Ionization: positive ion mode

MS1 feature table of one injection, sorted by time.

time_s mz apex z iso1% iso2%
688 223.990 2.6e1 - - -
688 195.992 1.6e1 - - -
688 169.996 5.1e0 - - -
689 130.972 4.2e1 - - -
689 112.515 2.4e1 - - -
690 139.982 2.8e1 - - -
690 143.961 3.6e1 - - -
690 140.995 2.9e1 - - -
691 186.965 8.6e1 - - -
691 128.960 3.3e1 - - -
691 112.962 8.5e0 - - -
691 114.015 6.7e0 - - -
691 109.029 5.1e0 - - -
691 112.098 4.1e0 - - -
691 257.928 4.1e0 - - -
692 113.967 3.2e1 - - -
692 110.511 1.0e1 - - -
692 102.094 6.1e0 - - -
692 537.290 4.3e1 - - -
692 156.970 1.5e1 - - -
693 357.234 7.1e0 - - -
693 108.963 4.3e0 - - -
694 299.874 5.1e0 - - -
694 138.984 4.2e0 - - -
695 110.516 7.1e0 - - -
696 139.988 2.8e1 - - -
696 113.015 2.0e1 - - -
696 114.020 1.2e1 - - -
697 254.916 7.1e0 - - -
697 207.012 4.1e0 - - -
697 112.955 7.1e0 - - -
697 274.850 5.2e0 - - -
698 117.963 6.1e0 - - -
698 278.906 3.0e0 - - -
698 144.985 1.1e1 - - -
699 243.882 1.4e1 - - -
699 147.053 4.1e0 - - -
700 165.981 1.7e1 - - -
700 130.004 9.1e0 - - -
700 391.306 8.1e0 - - -
700 313.890 7.2e0 - - -
700 224.986 1.1e1 - - -
701 159.978 1.3e1 - - -
701 125.991 8.6e0 - - -
701 143.045 3.0e0 - - -
702 113.025 2.1e1 - - -
703 100.509 4.7e1 - - -
703 111.521 4.6e1 - - -
703 154.969 2.9e1 - - -
703 102.032 1.3e1 - - -
703 141.965 7.7e1 - - -
703 139.030 1.4e1 - - -
704 256.895 7.3e0 - - -
705 110.019 7.0e1 - - -
705 149.956 2.0e1 - - -
705 112.966 1.2e1 - - -
706 241.884 2.3e1 - - -
706 109.023 4.5e0 - - -
706 158.000 2.4e1 - - -
706 138.968 6.9e0 - - -
706 108.028 6.4e0 - - -
707 101.066 2.5e1 - - -
707 102.024 1.7e1 - - -
707 110.523 1.2e1 - - -
707 101.012 8.6e0 - - -
707 190.996 7.9e0 - - -
708 159.960 1.2e1 - - -
708 114.024 6.2e0 - - -
709 111.525 4.4e1 - - -
709 102.042 9.9e0 - - -
709 147.978 6.1e0 - - -
710 140.953 1.9e1 - - -
711 1103.863 6.8e0 - - -
711 260.890 6.1e0 - - -
711 165.989 3.4e1 - - -
712 110.939 6.1e0 - - -
713 101.070 2.5e1 - - -
713 224.991 1.8e1 - - -
713 114.976 1.1e1 - - -
713 130.005 8.2e0 - - -
713 101.012 1.0e1 - - -
713 145.946 9.9e0 - - -
714 141.961 8.5e1 - - -
714 139.982 2.9e1 - - -
714 445.318 7.2e1 - - -
714 110.022 6.0e1 - - -
714 188.968 8.1e0 - - -
715 126.964 1.2e1 - - -
715 144.993 1.3e1 - - -
716 128.958 2.8e1 - - -
716 137.974 1.1e1 - - -
716 147.967 7.1e0 - - -
716 111.521 4.6e1 - - -
716 269.212 1.7e1 - - -
717 102.018 8.2e0 - - -
717 245.886 5.1e0 - - -
717 379.296 1.9e1 - - -
717 142.978 1.4e1 - - -
718 291.247 1.4e1 - - -
718 110.523 8.6e0 - - -
